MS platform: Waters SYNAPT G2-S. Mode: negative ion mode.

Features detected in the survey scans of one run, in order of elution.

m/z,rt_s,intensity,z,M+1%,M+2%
426.797,852,1.9e2,-,-,-
303.912,852,1.9e2,-,-,-
107.050,852,1.7e2,-,-,-
241.899,856,3.9e2,-,-,-
245.870,856,3.6e2,-,-,-
145.061,856,2.0e2,-,-,-
248.908,856,1.7e2,-,-,-
376.879,856,1.5e2,-,-,-
507.868,856,1.4e2,-,-,-
339.825,859,2.2e2,-,-,-
197.901,859,2.1e2,-,-,-
369.859,859,1.7e2,-,-,-
241.892,864,4.5e2,-,-,-
582.878,864,1.8e2,-,-,-
421.809,864,1.6e2,-,-,-
408.851,864,1.5e2,-,-,-
278.855,864,1.4e2,-,-,-
357.872,867,1.7e2,-,-,-
153.920,872,3.2e2,-,-,-
196.915,872,2.3e2,-,-,-
602.823,872,1.2e2,-,-,-
443.863,875,4.7e2,-,-,-
413.831,875,1.6e2,-,-,-
147.935,875,1.4e2,-,-,-
